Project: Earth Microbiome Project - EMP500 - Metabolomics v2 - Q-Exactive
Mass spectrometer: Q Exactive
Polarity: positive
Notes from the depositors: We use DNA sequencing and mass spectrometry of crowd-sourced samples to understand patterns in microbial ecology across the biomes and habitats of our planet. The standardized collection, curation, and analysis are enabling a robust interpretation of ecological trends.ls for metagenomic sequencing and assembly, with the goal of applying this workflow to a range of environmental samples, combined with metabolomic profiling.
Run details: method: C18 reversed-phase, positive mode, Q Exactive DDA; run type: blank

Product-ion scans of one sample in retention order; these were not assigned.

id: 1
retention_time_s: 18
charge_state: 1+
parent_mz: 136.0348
mzs: [122.0191,113.0188,136.0347,99.0033,76.9330,75.9355,97.0074,56.9652,117.9594,94.9001,94.9433,73.0286,78.9969,122.9637]
intensities: [10000,3770,2947,1688,892,793,790,615,565,542,486,443,407,394]

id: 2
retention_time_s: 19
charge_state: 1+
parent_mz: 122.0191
mzs: [122.0191,97.0075,72.9374,90.9476,78.9973,99.0032,104.0085,60.9869,113.9636,100.0244,55.9349]
intensities: [10000,2561,1538,651,603,538,377,326,269,221,219]

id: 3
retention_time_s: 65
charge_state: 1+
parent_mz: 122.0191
mzs: [122.0191,97.0075,72.9373,116.9658,90.9476,78.9970,99.0031,104.0085,80.9452,113.9637,84.9599,60.9868,55.9348,80.8892,56.9653]
intensities: [10000,2318,1260,887,731,540,461,411,354,327,236,233,181,175,124]

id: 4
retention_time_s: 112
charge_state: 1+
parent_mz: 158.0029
mzs: [125.0024,106.9918,97.0077,128.9506,78.9972,55.9348,146.9612,90.9765,153.9556,135.9455,88.9687,137.0254,75.9531,50.0477]
intensities: [10000,4951,4011,1758,1567,1370,1256,1121,941,587,559,529,486,437]

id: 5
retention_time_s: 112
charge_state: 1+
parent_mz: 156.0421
mzs: [156.0421,113.9637,72.9373,90.9477,131.9742,115.9639,74.0967,130.0627,73.9381,64.9329,56.0447]
intensities: [10000,8026,6205,2976,2976,2594,1096,992,955,774,770]

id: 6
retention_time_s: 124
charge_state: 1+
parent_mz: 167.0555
mzs: [84.9598,167.0550,102.9699,124.0868,142.9662,149.0233,120.9804,79.0798]
intensities: [10000,1874,1637,721,658,480,456,361]

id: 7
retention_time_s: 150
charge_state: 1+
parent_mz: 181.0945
mzs: [116.9717,139.9879,181.0950,113.9640,98.9613,57.9352,131.9738,135.1159]
intensities: [10000,2800,1454,572,526,461,461,333]

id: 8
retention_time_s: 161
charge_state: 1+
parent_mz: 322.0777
mzs: [299.0614,283.0299,300.0616,281.0509,266.9989,91.0571,73.0470,284.0324,282.0506,283.0592,265.0198]
intensities: [10000,1493,1355,1215,409,228,180,159,146,114,105]

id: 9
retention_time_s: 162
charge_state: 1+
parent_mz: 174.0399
mzs: [169.0345,151.0239,100.1120,170.0339,129.9511]
intensities: [10000,2366,1185,587,462]

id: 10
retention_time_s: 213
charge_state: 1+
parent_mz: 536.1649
mzs: [299.0615,167.0553,91.0573,149.0448,73.0470,281.0494,344.9749,415.0346,300.0609,239.0947,359.0273,283.0296,225.0432,223.0633,168.0560,503.1097,221.0844,471.8926,466.8317,199.0525,383.4673]
intensities: [10000,4470,2181,1945,1442,1335,1177,945,878,808,724,624,481,435,318,218,201,173,169,165,135]

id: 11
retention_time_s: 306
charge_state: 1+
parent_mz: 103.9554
mzs: [62.9295,61.8625,51.6275,55.7072]
intensities: [10000,444,413,406]

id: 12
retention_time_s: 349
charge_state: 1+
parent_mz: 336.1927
mzs: [336.1929,64.9777,200.9525,107.0602,230.1413,90.9765,189.1133,213.1135,124.0869,148.0864,80.9479,101.9015]
intensities: [10000,8110,1100,697,491,311,288,283,276,266,238,194]

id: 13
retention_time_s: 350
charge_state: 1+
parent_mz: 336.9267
mzs: [64.9777,200.9517,107.0601,90.9764,148.0860,65.9001]
intensities: [10000,1553,384,223,212,149]

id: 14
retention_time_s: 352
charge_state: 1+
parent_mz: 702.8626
mzs: [226.9513,158.9639,90.9766,362.9249,337.1757,197.0586,72.0089]
intensities: [10000,5688,4976,1274,278,247,215]

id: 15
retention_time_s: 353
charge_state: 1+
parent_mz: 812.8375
mzs: [200.9519,64.9778,336.9270,404.9150,158.9641,441.3934,756.6411,633.6055,180.2280,86.0553,59.9294,94.0169]
intensities: [10000,3645,2394,944,938,696,654,623,572,537,520,519]

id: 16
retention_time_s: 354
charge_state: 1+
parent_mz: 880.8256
mzs: [200.9520,64.9777,336.9266,90.9768,226.9516,158.9645,489.8575,306.1068,404.9198,144.1457,347.9255,380.9288,469.9908,108.1362,58.9036]
intensities: [10000,3950,1560,1029,970,969,636,633,608,601,593,588,575,563,527]

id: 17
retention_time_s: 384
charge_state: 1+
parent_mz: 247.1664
mzs: [124.0868,208.8831,226.8931,202.1585,109.1203,107.9305]
intensities: [10000,1168,1135,430,363,362]

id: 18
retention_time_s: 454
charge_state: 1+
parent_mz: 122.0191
mzs: [122.0191,97.0076,72.9374,90.9476,116.9661,78.9972,104.0086,99.0034,80.9452,84.9599,60.9869,120.0233,93.0689,99.9481,62.9800,54.0235]
intensities: [10000,2527,1517,819,714,555,466,379,326,323,305,216,153,133,132,107]

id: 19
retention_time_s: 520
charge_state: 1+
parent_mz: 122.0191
mzs: [122.0191,97.0076,72.9373,116.9661,78.9972,99.0031,80.9451,84.9596,90.9476,104.0085,60.9870,98.9556,113.9634,88.0098,112.9874,51.0228]
intensities: [10000,2617,1213,716,609,578,525,424,424,231,231,175,163,141,138,124]

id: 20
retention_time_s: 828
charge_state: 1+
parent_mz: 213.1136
mzs: [213.1136,129.0478,145.0429,195.1314,197.1109,119.8365]
intensities: [10000,1602,1317,955,772,553]

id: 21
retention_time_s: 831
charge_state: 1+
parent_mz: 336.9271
mzs: [64.9778,200.9526,107.0605,213.1131,124.0864,90.9769,254.1403,135.9168,81.9714,78.1030]
intensities: [10000,1115,302,245,191,173,172,148,133,128]

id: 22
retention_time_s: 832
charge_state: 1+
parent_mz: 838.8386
mzs: [226.9517,158.9642,90.9766,362.9262,91.8652,569.8983,509.7238,589.3223,114.1280,108.0208]
intensities: [10000,5396,3647,1628,748,649,635,630,606,530]

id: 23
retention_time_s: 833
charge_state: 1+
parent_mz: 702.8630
mzs: [226.9515,158.9641,90.9766,362.9260,294.9402,289.9768,263.2141,100.9804]
intensities: [10000,5620,4922,961,279,194,187,184]
